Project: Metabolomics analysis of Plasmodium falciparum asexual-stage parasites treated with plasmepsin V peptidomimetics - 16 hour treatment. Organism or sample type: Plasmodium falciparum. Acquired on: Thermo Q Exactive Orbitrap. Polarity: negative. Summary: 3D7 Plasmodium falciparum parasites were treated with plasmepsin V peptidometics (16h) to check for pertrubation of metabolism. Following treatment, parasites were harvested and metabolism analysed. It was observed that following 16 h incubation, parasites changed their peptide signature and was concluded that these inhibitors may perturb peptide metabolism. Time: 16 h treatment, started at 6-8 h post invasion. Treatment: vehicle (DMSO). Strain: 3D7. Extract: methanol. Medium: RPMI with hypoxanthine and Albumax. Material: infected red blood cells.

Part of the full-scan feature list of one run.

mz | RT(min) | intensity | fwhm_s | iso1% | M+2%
730.784 | 0.06 | 6.3e4 | 6 | - | -
898.713 | 0.08 | 5.4e4 | 8 | - | -
904.767 | 0.09 | 7.7e4 | 8 | - | -
686.781 | 0.11 | 8.2e4 | 14 | - | -
504.859 | 0.12 | 8.1e4 | 7 | - | -
115.076 | 0.12 | 5.5e4 | 5 | - | -
122.977 | 0.16 | 5.4e4 | 7 | - | -
630.835 | 0.17 | 4.9e4 | 10 | - | -
666.782 | 0.20 | 7.0e4 | 16 | - | -
1037.157 | 0.20 | 5.0e4 | 18 | - | -
284.268 | 0.22 | 7.0e4 | 6 | - | -
724.773 | 0.22 | 6.1e4 | 12 | - | -
100.979 | 0.22 | 6.1e4 | 10 | - | -
836.754 | 0.24 | 5.1e4 | 12 | - | -
752.769 | 0.25 | 5.0e4 | 12 | - | -
944.023 | 0.27 | 8.8e4 | 10 | - | -
710.118 | 0.27 | 5.8e4 | 9 | - | -
772.748 | 0.29 | 6.2e4 | 18 | - | -
984.176 | 0.32 | 6.6e4 | 13 | - | -
661.452 | 0.33 | 7.8e4 | 7 | - | -
599.833 | 0.33 | 6.8e4 | 8 | - | -
898.210 | 0.33 | 6.2e4 | 12 | 79 | -
294.938 | 0.33 | 4.8e4 | 7 | - | -
1037.657 | 0.35 | 5.1e4 | 18 | - | -
811.765 | 0.37 | 7.3e4 | 10 | - | -
188.972 | 0.37 | 6.7e4 | 5 | - | -
789.786 | 0.37 | 5.1e4 | 7 | - | -
988.744 | 0.37 | 4.7e4 | 8 | - | -
686.281 | 0.38 | 8.0e4 | 13 | - | -
451.878 | 0.38 | 6.0e4 | 9 | - | -
792.744 | 0.38 | 5.6e4 | 11 | - | -
206.047 | 0.41 | 6.0e4 | 7 | - | -
800.773 | 0.43 | 8.3e4 | 6 | - | -
820.782 | 0.45 | 6.3e4 | 9 | - | -
221.155 | 0.45 | 5.4e4 | 8 | - | -
769.773 | 0.48 | 8.7e4 | 12 | - | -
727.781 | 0.48 | 7.9e4 | 16 | - | -
972.682 | 0.48 | 5.0e4 | 6 | - | -
746.755 | 0.49 | 6.1e4 | 10 | - | -
732.760 | 0.49 | 5.2e4 | 5 | - | -
508.836 | 0.51 | 1.0e5 | 6 | - | -
557.843 | 0.51 | 7.8e4 | 9 | - | -
730.786 | 0.51 | 6.8e4 | 27 | - | -
1248.582 | 0.51 | 5.5e4 | 11 | - | -
886.728 | 0.53 | 1.0e5 | 19 | - | -
122.977 | 0.53 | 6.7e4 | 15 | - | -
655.290 | 0.53 | 6.6e4 | 14 | - | -
984.175 | 0.54 | 7.5e4 | 9 | - | -
122.958 | 0.54 | 6.2e4 | 9 | - | -
803.074 | 0.54 | 4.8e4 | 12 | - | -
875.740 | 0.54 | 4.7e4 | 7 | - | -
188.968 | 0.56 | 8.5e4 | 4 | - | -
100.979 | 0.56 | 6.4e4 | 17 | - | -
895.706 | 0.56 | 5.2e4 | 7 | - | -
188.954 | 0.57 | 9.8e4 | 24 | - | -
420.878 | 0.57 | 9.1e4 | 9 | - | -
923.366 | 0.57 | 6.8e4 | 7 | - | -
842.767 | 0.57 | 6.7e4 | 8 | - | -
739.263 | 0.59 | 1.1e5 | 6 | - | -
800.775 | 0.59 | 9.7e4 | 9 | - | -
845.730 | 0.59 | 5.9e4 | 11 | - | -
864.732 | 0.61 | 8.2e4 | 15 | - | -
714.816 | 0.61 | 6.1e4 | 8 | - | -
754.753 | 0.61 | 5.1e4 | 11 | - | -
686.282 | 0.62 | 9.6e4 | 10 | - | -
944.025 | 0.64 | 7.9e4 | 10 | - | -
1056.653 | 0.64 | 7.2e4 | 15 | - | -
683.773 | 0.66 | 7.2e4 | 9 | - | -
548.826 | 0.66 | 6.9e4 | 13 | - | -
738.113 | 0.67 | 7.4e4 | 25 | - | -
188.962 | 0.67 | 6.7e4 | 11 | - | -
767.750 | 0.67 | 5.6e4 | 9 | - | -
633.798 | 0.67 | 5.2e4 | 6 | - | -
739.434 | 0.67 | 4.7e4 | 12 | - | -
228.908 | 0.69 | 1.0e5 | 21 | - | -
919.700 | 0.69 | 7.4e4 | 17 | - | -
845.231 | 0.69 | 5.5e4 | 8 | - | -
789.788 | 0.69 | 4.9e4 | 11 | - | -
758.779 | 0.70 | 1.0e5 | 46 | - | -
122.958 | 0.70 | 7.0e4 | 9 | - | -
130.087 | 0.70 | 6.0e4 | 7 | - | -
719.430 | 0.70 | 5.7e4 | 4 | - | -
655.792 | 0.70 | 4.8e4 | 15 | - | -
206.930 | 0.70 | 4.7e4 | 19 | - | -
652.816 | 0.72 | 8.5e4 | 21 | - | -
939.706 | 0.72 | 6.6e4 | 16 | - | -
702.793 | 0.72 | 5.3e4 | 11 | - | -
1001.334 | 0.74 | 8.0e4 | 12 | - | -
898.211 | 0.74 | 6.1e4 | 11 | 103 | -
1089.638 | 0.75 | 1.0e5 | 26 | - | -
739.763 | 0.75 | 8.4e4 | 6 | - | -
817.399 | 0.75 | 6.6e4 | 18 | - | -
228.894 | 0.77 | 5.1e4 | 11 | - | -
188.907 | 0.78 | 1.2e5 | 10 | - | -
188.968 | 0.78 | 9.8e4 | 11 | - | -
122.951 | 0.78 | 8.4e4 | 10 | - | -
228.888 | 0.78 | 7.3e4 | 13 | - | -
100.996 | 0.78 | 6.8e4 | 7 | - | -
100.973 | 0.78 | 6.2e4 | 6 | - | -
122.983 | 0.78 | 5.7e4 | 11 | - | -
948.730 | 0.78 | 5.3e4 | 9 | - | -
100.993 | 0.78 | 5.1e4 | 9 | - | -
277.145 | 0.80 | 7.3e4 | 9 | - | -
932.694 | 0.80 | 7.1e4 | 7 | - | -
872.069 | 0.80 | 5.0e4 | 9 | - | -
228.908 | 0.82 | 9.6e4 | 13 | - | -
746.757 | 0.82 | 7.4e4 | 7 | - | -
122.958 | 0.82 | 6.7e4 | 4 | - | -
1049.989 | 0.82 | 5.4e4 | 4 | - | -
517.276 | 0.82 | 4.7e4 | 13 | - | -
739.262 | 0.83 | 1.1e5 | 21 | - | -
979.346 | 0.83 | 9.8e4 | 20 | - | -
580.815 | 0.83 | 6.2e4 | 17 | - | -
724.774 | 0.83 | 5.8e4 | 6 | - | -
875.738 | 0.83 | 5.6e4 | 18 | - | -
906.734 | 0.83 | 5.0e4 | 5 | - | -
579.276 | 0.83 | 4.9e4 | 18 | - | -
754.419 | 0.85 | 8.7e4 | 13 | - | -
972.684 | 0.85 | 7.0e4 | 10 | - | -
122.954 | 0.85 | 5.1e4 | 20 | - | -
100.975 | 0.85 | 5.0e4 | 12 | - | -
686.779 | 0.88 | 6.5e4 | 8 | - | -
931.195 | 0.88 | 6.5e4 | 7 | - | -
122.977 | 0.88 | 6.3e4 | 14 | - | -
864.732 | 0.90 | 9.1e4 | 10 | - | -
648.119 | 0.90 | 8.4e4 | 9 | - | -
772.246 | 0.91 | 9.8e4 | 11 | - | -
758.768 | 0.91 | 8.4e4 | 21 | - | -
842.762 | 0.91 | 7.6e4 | 6 | - | -
504.860 | 0.91 | 6.3e4 | 7 | - | -
716.790 | 0.93 | 1.1e5 | 21 | - | -
730.786 | 0.94 | 8.3e4 | 17 | - | -
125.900 | 0.96 | 6.5e4 | 12 | - | -
630.835 | 0.96 | 6.0e4 | 7 | - | -
548.826 | 0.96 | 5.3e4 | 14 | - | -
944.025 | 0.98 | 1.0e5 | 6 | - | -
825.061 | 0.98 | 6.3e4 | 22 | - | -
992.685 | 0.98 | 5.2e4 | 4 | - | -
702.792 | 0.99 | 8.0e4 | 8 | - | -
855.729 | 1.01 | 1.2e5 | 18 | - | -
966.013 | 1.01 | 8.2e4 | 8 | - | -
928.718 | 1.01 | 7.5e4 | 13 | - | -
1049.987 | 1.01 | 7.3e4 | 12 | - | -
803.073 | 1.01 | 7.2e4 | 9 | - | -
188.916 | 1.01 | 6.6e4 | 11 | - | -
838.060 | 1.02 | 1.4e5 | 28 | - | -
294.938 | 1.04 | 6.0e4 | 8 | - | -
919.701 | 1.04 | 5.6e4 | 6 | - | -
838.396 | 1.04 | 5.3e4 | 14 | - | -
860.049 | 1.06 | 1.4e5 | 26 | - | -
1037.661 | 1.06 | 6.6e4 | 9 | - | -
103.413 | 1.06 | 4.7e4 | 22 | - | -
163.964 | 1.06 | 4.7e4 | 73 | - | -
633.297 | 1.07 | 8.6e4 | 16 | 58 | -
1120.632 | 1.07 | 7.8e4 | 15 | - | -
1071.977 | 1.07 | 6.2e4 | 36 | - | -
842.765 | 1.07 | 5.3e4 | 14 | - | -
820.780 | 1.09 | 6.5e4 | 6 | - | -
992.688 | 1.09 | 5.7e4 | 7 | - | -
939.705 | 1.09 | 5.5e4 | 18 | - | -
988.742 | 1.09 | 5.5e4 | 10 | - | -
188.962 | 1.10 | 8.4e4 | 5 | - | -
188.911 | 1.10 | 5.8e4 | 7 | - | -
193.123 | 1.10 | 5.2e4 | 14 | - | -
931.190 | 1.10 | 5.2e4 | 5 | - | -
228.908 | 1.12 | 9.9e4 | 9 | - | -
100.979 | 1.12 | 7.7e4 | 22 | - | -
643.797 | 1.14 | 1.7e5 | 12 | - | -
738.114 | 1.14 | 7.2e4 | 17 | - | -
792.744 | 1.17 | 6.4e4 | 12 | - | -
193.051 | 1.18 | 6.4e4 | 17 | - | -
474.314 | 1.20 | 8.9e4 | 48 | - | -
524.869 | 1.20 | 8.0e4 | 4 | - | -
724.776 | 1.20 | 6.9e4 | 11 | - | -
774.751 | 1.20 | 5.5e4 | 8 | - | -
303.909 | 1.23 | 1.1e5 | 20 | - | -
966.014 | 1.23 | 1.1e5 | 4 | - | -
1037.659 | 1.23 | 7.8e4 | 6 | - | -
508.836 | 1.23 | 7.7e4 | 12 | - | -
772.749 | 1.23 | 6.8e4 | 7 | - | -
599.834 | 1.23 | 6.2e4 | 17 | - | -
898.709 | 1.25 | 6.1e4 | 16 | - | -
932.695 | 1.26 | 6.7e4 | 27 | - | -
972.683 | 1.26 | 6.4e4 | 7 | - | -
91.022 | 1.26 | 6.2e4 | 9 | - | -
233.155 | 1.28 | 5.4e4 | 11 | - | -
122.977 | 1.30 | 7.7e4 | 19 | - | -
294.938 | 1.30 | 5.5e4 | 6 | - | -
228.901 | 1.30 | 5.4e4 | 9 | - | -
1142.617 | 1.33 | 9.6e4 | 12 | - | -
822.754 | 1.33 | 8.6e4 | 6 | - | -
100.979 | 1.33 | 7.4e4 | 13 | - | -
809.790 | 1.33 | 6.2e4 | 12 | - | -
188.916 | 1.33 | 5.9e4 | 15 | - | -
228.908 | 1.34 | 1.1e5 | 20 | - | -
842.765 | 1.34 | 7.0e4 | 8 | - | -
852.720 | 1.34 | 5.2e4 | 12 | - | -
873.381 | 1.36 | 1.1e5 | 9 | - | -
122.000 | 1.36 | 9.5e4 | 28 | - | -
188.968 | 1.36 | 7.9e4 | 7 | - | -
